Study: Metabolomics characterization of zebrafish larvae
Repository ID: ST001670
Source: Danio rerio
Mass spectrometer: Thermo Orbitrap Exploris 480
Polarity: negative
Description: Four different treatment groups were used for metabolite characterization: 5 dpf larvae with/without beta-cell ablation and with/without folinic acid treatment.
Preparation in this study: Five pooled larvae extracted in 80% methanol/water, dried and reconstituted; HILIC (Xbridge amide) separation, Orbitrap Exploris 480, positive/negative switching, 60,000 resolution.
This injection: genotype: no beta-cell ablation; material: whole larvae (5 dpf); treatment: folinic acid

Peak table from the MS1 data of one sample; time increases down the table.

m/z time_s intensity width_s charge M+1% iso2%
236.043 360 1.8e5 11 - - -
114.031 360 1.5e5 8 - - -
852.566 360 1.2e5 29 - - -
158.034 360 7.1e4 16 - - -
799.559 360 7.0e4 20 - - -
91.031 360 5.6e4 3 - - -
248.060 361 8.7e4 46 - - -
762.508 362 5.6e5 44 - - -
112.986 362 3.2e5 39 - - -
720.497 362 7.0e4 21 - - -
251.059 362 3.4e5 48 - - -
95.025 362 2.8e5 14 - - -
873.574 362 1.2e5 90 - - -
225.024 362 8.1e4 14 - - -
849.567 364 1.9e5 37 - - -
99.009 365 2.6e5 23 - - -
243.081 365 7.0e4 13 - - -
193.013 366 7.8e4 19 - - -
287.036 366 6.3e4 38 - - -
841.534 367 6.2e4 16 - - -
182.997 367 9.0e4 5 - - -
274.112 369 2.2e5 8 - - -
788.522 369 8.3e4 33 - - -
764.514 369 7.6e4 33 - - -
253.012 369 3.4e5 12 - - -
99.009 369 3.3e5 14 - - -
140.986 369 3.1e5 66 - - -
222.100 369 1.2e5 18 - - -
255.009 369 1.0e5 13 - - -
214.996 369 9.5e4 29 - - -
231.088 369 9.1e4 5 - - -
347.135 369 5.9e4 5 - - -
243.124 369 5.6e4 9 - - -
238.996 370 4.8e5 14 1 9 38
104.025 370 3.3e5 19 - - -
102.010 370 2.3e5 9 - - -
271.023 370 1.8e5 11 - - -
139.985 370 1.8e5 8 - - -
109.986 370 1.2e5 66 - - -
840.530 370 1.1e5 16 - - -
